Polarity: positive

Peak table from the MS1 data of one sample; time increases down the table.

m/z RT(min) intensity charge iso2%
115.967 11.85 2.4e1 - -
165.983 11.86 1.4e1 - -
497.315 11.86 4.2e1 - -
113.019 11.87 2.0e1 - -
529.201 11.88 2.5e1 - -
337.251 11.88 1.9e1 - -
465.232 11.89 1.9e1 - -
261.213 11.90 4.1e1 - -
434.221 11.91 3.5e1 - -
523.215 11.91 1.5e1 - -
253.038 11.91 1.4e1 - -
489.227 11.91 6.8e1 - -
507.232 11.92 3.4e1 - -
140.997 11.93 1.4e1 - -
455.190 11.94 5.0e1 - -
113.017 11.95 1.9e1 - -
865.376 11.95 1.7e1 - -
130.966 11.96 1.9e1 - -
528.373 11.98 2.5e1 - -
115.970 11.98 2.3e1 - -
158.002 11.99 2.5e1 - -
484.347 12.01 3.8e1 - -
101.076 12.01 1.7e1 - -
295.213 12.01 1.6e1 - -
423.305 12.02 2.2e1 - -
445.284 12.02 4.7e1 - -
440.326 12.03 4.6e1 - -
357.243 12.04 7.9e1 - -
379.283 12.04 4.0e1 - -
184.982 12.04 3.7e1 - -
424.326 12.04 2.5e1 - -
410.332 12.04 2.3e1 - -
396.309 12.05 3.3e1 - -
291.241 12.05 1.8e1 - -
241.880 12.05 1.5e1 - -
158.963 12.08 4.8e1 - -
100.513 12.08 4.1e1 - -
115.969 12.09 2.5e1 - -
335.247 12.10 5.9e1 - -
241.874 12.11 1.6e1 - -
476.241 12.12 2.1e1 - -
113.968 12.13 3.5e1 - -
113.019 12.13 1.7e1 - -
262.133 12.14 5.4e1 - -
161.094 12.14 2.6e1 - -
112.518 12.14 1.9e1 - -
154.989 12.14 1.5e1 - -
130.007 12.15 1.2e1 - -
518.281 12.17 6.7e1 - -
481.278 12.17 2.7e1 - -
182.965 12.17 2.6e1 - -
598.236 12.17 2.5e1 - -
297.139 12.17 2.4e1 - -
525.264 12.17 1.7e1 - -
223.980 12.17 1.2e1 - -
579.249 12.18 7.9e1 1 -
113.017 12.18 1.7e1 - -
141.969 12.19 5.0e1 - -
337.259 12.19 2.1e1 - -
137.966 12.19 1.2e1 - -
110.023 12.20 2.7e1 - -
553.256 12.20 1.4e1 - -
143.961 12.21 3.1e1 - -
100.016 12.21 1.6e1 - -
101.073 12.22 1.3e1 - -
115.967 12.23 2.7e1 - -
339.274 12.23 1.4e1 - -
499.321 12.24 1.4e1 - -
544.299 12.24 3.1e1 - -
433.215 12.25 3.1e1 - -
158.003 12.25 2.5e1 - -
112.520 12.26 2.6e1 - -
241.877 12.26 1.5e1 - -
243.872 12.26 1.3e1 - -
415.204 12.27 2.6e1 - -
130.016 12.28 1.4e1 - -
158.961 12.30 3.7e1 - -
115.971 12.30 2.8e1 - -
128.957 12.30 1.7e1 - -
128.952 12.31 1.3e1 - -
433.210 12.32 2.5e1 - -
455.184 12.32 1.2e1 - -
139.990 12.33 5.1e1 - -
140.992 12.35 2.9e1 - -
223.984 12.36 1.4e1 - -
158.004 12.37 2.2e1 - -
340.335 12.40 1.6e1 - -
507.229 12.41 2.6e1 - -
158.001 12.41 2.0e1 - -
113.016 12.41 2.0e1 - -
117.963 12.41 1.4e1 - -
529.226 12.41 2.7e1 - -
100.016 12.41 1.8e1 - -
112.522 12.41 1.8e1 - -
184.984 12.43 4.0e1 - -
241.878 12.45 1.7e1 - -
158.962 12.48 3.9e1 - -
243.875 12.50 1.2e1 - -
142.987 12.52 1.3e1 - -
128.954 12.52 1.9e1 - -
